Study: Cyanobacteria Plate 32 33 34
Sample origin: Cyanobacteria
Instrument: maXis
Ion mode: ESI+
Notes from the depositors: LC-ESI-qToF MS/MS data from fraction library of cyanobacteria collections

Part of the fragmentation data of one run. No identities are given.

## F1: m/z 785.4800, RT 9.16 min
strong (>30%): 785.4810
medium (5-30%): 752.4779 753.4810 782.5341 387.2520 259.1677 431.2796 403.2469 315.1410 329.1521 260.1755 754.4952 710.4324 781.5275 388.2510 475.2989 315.1923 505.2843 737.4616 738.4672 477.2523 360.1863

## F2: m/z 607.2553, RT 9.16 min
strong (>30%): 607.2535
medium (5-30%): 547.2342 605.3917 161.0935 303.2329 549.2275 550.2266 605.4451 532.2028 224.1306 375.1992 565.2401 548.2444 223.1302

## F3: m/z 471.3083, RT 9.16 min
strong (>30%): 471.3080
medium (5-30%): 137.0959 335.2189 123.1151 199.1423
weak (<5%): 134.0909 411.2877 138.1002 469.3672 207.1765 121.0982 433.3028

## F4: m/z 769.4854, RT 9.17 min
strong (>30%): 769.4865
medium (5-30%): 767.4996 259.1671 343.1757 766.5281 523.3647 766.4875 344.1884 227.0897 260.1689 299.1451 767.7040 765.5327 168.0794 525.3707 343.2346 766.7165 161.0987 359.2155 463.2181 339.1887 123.1150

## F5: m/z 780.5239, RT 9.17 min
strong (>30%): 259.1694 780.5240
medium (5-30%): 260.1749 249.1482 217.1570 203.1053 752.4897 403.2470 305.2124 778.4020 448.2467 303.1963 495.3673 275.1620 304.2029 213.1598 737.4446 745.4753 207.1303 523.2324 496.3727
weak (<5%): 163.1149

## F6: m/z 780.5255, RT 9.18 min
strong (>30%): 259.1688 780.5248
medium (5-30%): 260.1731 249.1456 305.2106 259.2014 752.4812 219.1735 276.1654 217.1584 161.0964 303.1927 277.2171 134.0979 241.1019 232.1801 275.1666 403.2415 271.1547 131.0819 269.1160 203.1057

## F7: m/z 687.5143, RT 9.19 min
strong (>30%): 200.1644
medium (5-30%): 670.4888 687.5115 201.1678 156.1379 671.4901 672.4944
weak (<5%): 144.1004 233.1898 335.2217 684.4539 685.4224 211.1384 376.2358 234.1920 310.3198 166.1291 202.1664 201.1413 145.0999 378.2984 669.9299

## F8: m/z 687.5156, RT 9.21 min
strong (>30%): 200.1647
medium (5-30%): 687.5150 670.4881 201.1664 671.4927
weak (<5%): 156.1376 202.1707 233.1891 144.0998 244.1829 379.3033 409.3022 685.4603 684.4169 381.3034 670.6183 339.2208 390.2136 672.4866 317.2004 277.2170 187.1063

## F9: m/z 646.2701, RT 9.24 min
strong (>30%): 646.2700 613.2367
medium (5-30%): 585.2478 393.2245 337.1056 643.4438 289.1763 335.2200 569.2394 586.2505 517.2220 191.1351 627.2737

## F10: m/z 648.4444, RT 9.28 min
strong (>30%): 648.4443
medium (5-30%): 646.2668 645.2667
weak (<5%): 149.1352 311.3129 645.4376 201.1674 646.4482 223.1059 255.1427 310.3079 645.5051 586.2490 336.3241 223.1523 475.3009 241.1635 337.1067 267.1799 119.0826 134.1076 212.1481

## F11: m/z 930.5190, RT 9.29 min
strong (>30%): 930.5150
medium (5-30%): 175.0786 149.0961 239.2368 201.1251 333.2060 592.2627 256.1745 927.5509 145.0992 255.1628 599.4324
weak (<5%): 109.0662

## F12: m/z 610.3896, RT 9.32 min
strong (>30%): 610.3885
medium (5-30%): 302.2112 303.2118 311.2609 335.2205 607.2642
weak (<5%): 251.1673 348.2012 608.3938 383.2213 528.3508 494.3619 608.2557 608.1844 301.1546 608.5134 557.3823

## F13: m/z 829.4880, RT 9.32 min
strong (>30%): 829.4861
medium (5-30%): 495.3677 827.4794
weak (<5%): 497.3716 315.1990 500.2499 522.5920 457.3474 709.5547 224.1571 826.5088 826.5684 288.1517

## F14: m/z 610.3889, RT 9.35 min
strong (>30%): 610.3909
medium (5-30%): 302.2088 608.3494 303.2094 403.2437
weak (<5%): 607.2482 231.0726 316.2228 529.3447 494.3573 155.0817 608.2505 167.0874 271.1709 400.2288 251.1618 493.2105 608.4165 119.0875 215.1466 163.1096 171.1188

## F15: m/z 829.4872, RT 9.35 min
strong (>30%): 829.4859
medium (5-30%): 827.4773 149.0959 495.3703
weak (<5%): 827.6066 119.0879 620.4016 827.7100 409.3327 825.4700 192.1068 467.3556

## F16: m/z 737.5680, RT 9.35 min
strong (>30%): 737.5696
medium (5-30%): 350.2817 237.1136
weak (<5%): 173.0940 734.4978 129.0746 315.1955 735.4663 249.1644 159.1139 179.1465 465.2541 223.0972 311.2579 109.1014 735.4061 151.0732 191.1030 734.5695 181.1035 243.1396 535.3254

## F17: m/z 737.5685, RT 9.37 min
strong (>30%): 737.5679
medium (5-30%): 107.0850
weak (<5%): 141.0523 248.1561 315.1948 237.1113 734.5193 565.3336 209.1166 277.2126 457.3175 337.1999 179.1434 357.2404 337.1250 195.1165 311.2564 716.4515 448.2187 121.0976 213.1662 735.4385

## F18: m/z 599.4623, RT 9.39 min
strong (>30%): 200.1643 582.4360
medium (5-30%): 583.4389 201.1666 156.1365
weak (<5%): 179.0733 599.4598 200.1159 543.4348 133.0994 470.3190 333.2627 144.1008 584.4419 187.1498 596.4068 217.1719 175.1505 163.1107 277.2112

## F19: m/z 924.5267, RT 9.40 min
strong (>30%): 924.5256
medium (5-30%): 573.2445
weak (<5%): 922.0112 555.2464 923.0037 149.0925 221.1909 720.4656 174.1311 157.1059 922.5357 317.1830 643.2223 920.5608 216.1383 109.1029 147.0776 919.5528 448.3891 921.4359 376.2378 407.2019

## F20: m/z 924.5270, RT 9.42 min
strong (>30%): 924.5286
medium (5-30%): 920.5562 921.9975 644.2215
weak (<5%): 573.2483 135.1138 692.4544 556.2472 693.3888 921.5536 473.1949 492.3213 385.2180 520.2737 923.0074 699.4212 458.2024

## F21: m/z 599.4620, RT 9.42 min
strong (>30%): 200.1641 582.4368
medium (5-30%): 201.1676 583.4409 144.1008 156.1381 189.1579 597.3882 584.4408
weak (<5%): 163.1095 121.1043 213.0070 147.0885

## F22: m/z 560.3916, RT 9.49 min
strong (>30%): 560.3927
medium (5-30%): 282.2002 195.0996 283.2072 221.1566 557.4269 159.0814
weak (<5%): 223.0957 448.2671 241.1279 314.2315 449.2823 224.1259 104.0730 503.2531

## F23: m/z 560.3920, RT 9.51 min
strong (>30%): 560.3925
medium (5-30%): 282.2036
weak (<5%): 540.4238 180.1011 419.2887 171.1173 255.1457 145.1001 241.1295 448.2690 557.3533 314.2305 222.1549 225.1309 329.1876 193.0917 326.1977

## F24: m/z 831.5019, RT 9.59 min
strong (>30%): 831.5025
medium (5-30%): 829.4858 359.2182 500.2539 216.1434 493.3425
weak (<5%): 134.0985 121.0647

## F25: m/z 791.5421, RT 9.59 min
strong (>30%): 216.1417
medium (5-30%): 791.5447 217.1447 367.3201
weak (<5%): 171.1143 160.0790 433.2067 218.1369 368.3337 789.3963 787.4945 788.4662 151.0749 217.1853 383.1853 191.0913

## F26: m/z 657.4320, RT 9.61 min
strong (>30%): 657.4299
medium (5-30%): 597.4175 345.2007 401.2296 655.4578 335.2290 333.2604 121.0984 279.1935 376.2221 157.0990 199.1215 223.1338 429.2560 347.2160 346.2109 299.2074
weak (<5%): 109.0976

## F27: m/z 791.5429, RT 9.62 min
strong (>30%): 216.1413
medium (5-30%): 791.5494 217.1456 141.0546 160.0781 147.0829 789.4628 169.0959 447.3527 319.1779

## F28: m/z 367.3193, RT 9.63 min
strong (>30%): 367.3191
medium (5-30%): 350.3407 159.1177 365.1413 365.2415 119.0850 145.0985
weak (<5%): 173.1359 149.9204 133.1004 109.1014 247.2411 213.1621

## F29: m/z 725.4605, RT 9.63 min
strong (>30%): 725.4603
medium (5-30%): 234.1552 233.1533 723.4460 721.5123 278.1813
weak (<5%): 722.4443 377.2615 383.2177 277.1808 439.2370 299.1703 422.2376 432.3048 722.5133 203.1400 109.0667 145.1030 466.2479

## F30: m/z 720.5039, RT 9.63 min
strong (>30%): 233.1530 720.5052
medium (5-30%): 277.1768 717.4500 234.1590 230.1170 718.4625 251.1647 398.2187 279.1164 229.1260 252.1678 444.2227 333.2185 278.1735 705.5140
weak (<5%): 384.3301 429.2535 152.0548 280.1251 375.2528 176.1110

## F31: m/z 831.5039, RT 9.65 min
strong (>30%): 831.5027
medium (5-30%): 829.4836 129.0890 216.1413 500.2570 828.5047 222.1885
weak (<5%): 622.4092 419.1281 827.4724 811.4691 233.1867 251.1588 580.3284

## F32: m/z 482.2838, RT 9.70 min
strong (>30%): 482.2863 105.0697
medium (5-30%): 362.1913 378.2233 480.5489 279.1909 284.1450 480.3874 312.2997 447.4130 463.3825 363.1889 298.1578 300.1754 377.2157 379.2269 479.3726 362.2307 252.1592
weak (<5%): 254.1012

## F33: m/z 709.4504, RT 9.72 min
strong (>30%): 709.4510 493.3134 519.3296
medium (5-30%): 494.3156 218.1389 520.3303 219.1401 217.1462 707.5072 216.1402 705.4816 181.1206 706.4888 495.3155 522.3436
weak (<5%): 392.2203 707.3790 689.4973 268.1132 367.3145 707.4275 249.1614

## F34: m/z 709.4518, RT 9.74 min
strong (>30%): 709.4525 493.3141 519.3304
medium (5-30%): 494.3175 520.3336 218.1383 216.1422
weak (<5%): 217.1436 219.1404 521.3386 648.4451 495.3218 707.4869 145.1041

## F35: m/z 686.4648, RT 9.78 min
strong (>30%): 216.1419
medium (5-30%): 217.1444 218.1390 683.4670 686.4663 683.4337 160.0791 228.1582 255.1429
weak (<5%): 503.2538 211.1131 669.3660 375.2226

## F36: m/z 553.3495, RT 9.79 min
strong (>30%): 553.3484 383.2171
medium (5-30%): 251.1539 551.3768 384.2176 153.1308 284.1147 227.1788 551.5084 550.3896

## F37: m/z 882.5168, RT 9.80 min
strong (>30%): 882.5151
medium (5-30%): 880.5008 593.2643 319.1695 555.2509 879.5090 467.3691 863.5704
weak (<5%): 489.3526 556.2419 149.0939 636.4424 533.2597 389.1895 451.3657

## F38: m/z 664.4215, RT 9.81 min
strong (>30%): 664.4207 449.2869
medium (5-30%): 475.3017 450.2905 216.1418 217.1428 476.3070 218.1406
weak (<5%): 376.2296 219.1407 662.4467 477.3130 644.4399 169.1002 661.4698 393.1497 603.4589 604.4348 662.3676 358.2158 451.2910 335.2179

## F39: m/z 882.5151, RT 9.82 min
strong (>30%): 882.5144
medium (5-30%): 441.3293 555.2352 521.2378 878.5510 467.3754 283.2094 197.1276 879.4631 650.4609 879.6453 880.4008
weak (<5%): 880.5110

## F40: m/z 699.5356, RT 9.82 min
strong (>30%): 216.1407 699.5380
medium (5-30%): 217.1430 151.0746 443.2070 679.5413 185.0902
weak (<5%): 696.4456 680.5312 671.4408 199.1469 518.3646 171.1198 191.1397 496.3763 697.4521 160.0767 671.5002 602.4420 696.3731 135.1185 519.3635

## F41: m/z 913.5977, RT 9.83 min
strong (>30%): 913.5997
medium (5-30%): 629.4039 307.1840 630.3983 911.5659 522.5958
weak (<5%): 911.5151 210.1491 249.1820 706.4724 909.6454 323.2187 706.5399 545.3945 330.2125 911.6398 351.2036 505.2736 166.0686 376.2454 892.6112

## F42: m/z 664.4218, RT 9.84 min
strong (>30%): 664.4227 449.2883 475.3041
medium (5-30%): 216.1409 450.2908 218.1381 476.3065 217.1457
weak (<5%): 451.2929 219.1422 477.3089 160.0774 661.4616 376.2303 211.1004 151.1350 298.1504 277.2132 449.1979 107.0892 212.1042 452.2986

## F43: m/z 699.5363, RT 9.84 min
strong (>30%): 699.5370 216.1410
medium (5-30%): 518.3597 217.1413
weak (<5%): 251.1577 216.0689 161.1288 697.4763 105.0692 471.2529 697.5508 357.2036 133.1037 301.2130 231.1683 109.1025 679.5289 696.5681 697.4158 160.0814 187.1473 696.4190

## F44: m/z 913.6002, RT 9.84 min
strong (>30%): 913.5972
medium (5-30%): 629.4041 910.5963 523.6051 249.1787 315.1973 143.0829 911.6162 630.4016 909.5959 307.1956 387.2193 250.1893 522.6006 462.2294 681.4517
weak (<5%): 360.2852 909.5242 147.1108 911.5052 545.3902 792.4931

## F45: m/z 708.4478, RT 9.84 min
strong (>30%): 708.4484
medium (5-30%): 493.3162 519.3287 218.1343 175.0968 217.1430 131.0699 689.4355 537.2855 173.1273 218.1005 216.1404 172.1168 706.4824 688.4245 495.3217 521.3288 479.3022 494.3176 690.4246 135.0804 378.2646

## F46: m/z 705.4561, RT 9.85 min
strong (>30%): 216.1415
medium (5-30%): 217.1456 703.4824 493.3113 519.3285 218.1373 285.1704
weak (<5%): 172.1201 688.4283 219.1196 353.1991 175.0977 672.4581 135.0789 686.4615 185.1340 116.0516 147.0766 687.4652 131.0698 218.0996 161.0927

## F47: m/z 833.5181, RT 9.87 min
strong (>30%): 833.5178
medium (5-30%): 605.2371 831.5140 121.1008 490.3503 713.5134 831.6245 606.2622 391.2931
weak (<5%): 829.5620

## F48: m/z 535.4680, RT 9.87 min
strong (>30%): 535.4683
medium (5-30%): 533.3776 145.1006 237.1423 253.1602

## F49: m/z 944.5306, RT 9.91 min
strong (>30%): 944.5313
medium (5-30%): 573.2544 555.2307 299.1681
weak (<5%): 387.1699 503.2309 473.1981 607.4042 105.0692 556.2456 939.5193 940.6559 125.0595 149.0983 443.2562 940.5550 185.0931

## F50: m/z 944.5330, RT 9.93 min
strong (>30%): 944.5350
weak (<5%): 573.2482 555.2393 713.4613 941.6027 574.2437 556.2452 585.2507 533.2531 251.1673 412.2751 942.5259 485.3884 109.0987 273.1450 149.0945 215.1436 941.5536 290.1820 439.1762 284.2000 512.3287

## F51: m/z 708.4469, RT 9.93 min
strong (>30%): 708.4471
medium (5-30%): 493.3123 519.3268 216.1400 705.4934 337.1032 494.3166 217.1437 218.1484 706.4799 706.4144 211.1014 171.1122 645.4640
weak (<5%): 333.2334 705.4108 240.1491 129.0649 309.2819 363.2627 422.2326

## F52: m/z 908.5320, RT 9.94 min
strong (>30%): 908.5312
medium (5-30%): 522.5954 904.5683 555.2448 906.5676 548.2780 576.2688 345.2108 906.5154
weak (<5%): 221.1929 905.5473 706.4691 519.4036 462.2431 891.6166 644.3618 691.3642 273.1397

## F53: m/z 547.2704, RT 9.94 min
strong (>30%): 547.2717
medium (5-30%): 476.2239 477.2209 487.2530 475.2095 516.2463 461.1948 163.1081 517.2558 185.1089 473.1979 251.1599 195.1012 519.2726 211.0967 545.4131 493.4189 501.2313 533.2589 488.2287 445.2394 491.2471

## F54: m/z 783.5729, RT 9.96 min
strong (>30%): 393.2978 413.2670
medium (5-30%): 394.3001 414.2692
weak (<5%): 301.1413 415.2698 395.3040 281.1751 171.0021 302.1425 282.1762

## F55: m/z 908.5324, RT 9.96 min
strong (>30%): 908.5301
medium (5-30%): 522.5964 905.5503 904.5528 537.3771 516.3596 519.3603 183.1129 201.0957 906.5145 662.2960 460.2209
weak (<5%): 523.5998 413.2648 521.3804 356.2350 506.2608

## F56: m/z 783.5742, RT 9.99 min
strong (>30%): 393.2975 413.2647
medium (5-30%): 394.2998 414.2713 473.3167 417.2511 301.1411 781.4922 361.1956
weak (<5%): 312.3223 281.1728 362.1934 413.3393 189.0147 173.1281 587.3536 415.2827 298.1897 414.3569 199.1058 418.2586 395.3025

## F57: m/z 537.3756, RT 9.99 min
strong (>30%): 537.3771
medium (5-30%): 495.2997 227.0509
weak (<5%): 535.4635 535.3954 151.0724 496.3015 189.1264 290.2530

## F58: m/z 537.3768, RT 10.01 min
strong (>30%): 537.3780
medium (5-30%): 495.2960 251.1616 535.4813 151.0719 249.1462 534.3322
weak (<5%): 534.4638 153.0014 196.1311 227.0482

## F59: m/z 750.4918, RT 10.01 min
strong (>30%): 750.4916 630.4453 413.2669
medium (5-30%): 631.4502 690.4708 691.4672 747.5027 216.1413 692.4719 632.4490 748.4919 520.3604 143.0830 320.2527 250.1540 651.3547 312.3244 251.1418 355.2802 265.1930 313.2830 361.3228

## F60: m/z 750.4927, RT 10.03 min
strong (>30%): 413.2668
medium (5-30%): 414.2681 750.4927 301.1398 630.4484 415.2719 748.5038
weak (<5%): 747.4969 360.3195 690.4699 631.4492 189.0129 338.3414 520.3312 519.3331 454.2941 322.2517 339.3416 650.3508 147.0816 249.1459 302.1399

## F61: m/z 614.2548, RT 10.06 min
strong (>30%): 251.1627 614.2553 336.2146
medium (5-30%): 252.1641 216.1416
weak (<5%): 337.2139 137.0397 584.4080 253.1681 191.1043 133.1022 383.2244 117.0734

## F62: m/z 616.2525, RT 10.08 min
strong (>30%): 251.1621 614.2536 616.2510
medium (5-30%): 336.2150 252.1644 216.1429 253.1696 585.4048 337.2157
weak (<5%): 613.4816 233.1943 149.1365 332.6917 217.1428 502.3584 126.0542 613.2731 160.0793 186.1203

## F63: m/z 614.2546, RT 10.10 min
strong (>30%): 251.1616 614.2572
medium (5-30%): 216.1421 336.2157 252.1660 337.2141 612.4302 126.0539 277.1425 253.1691
weak (<5%): 279.1932 276.2342
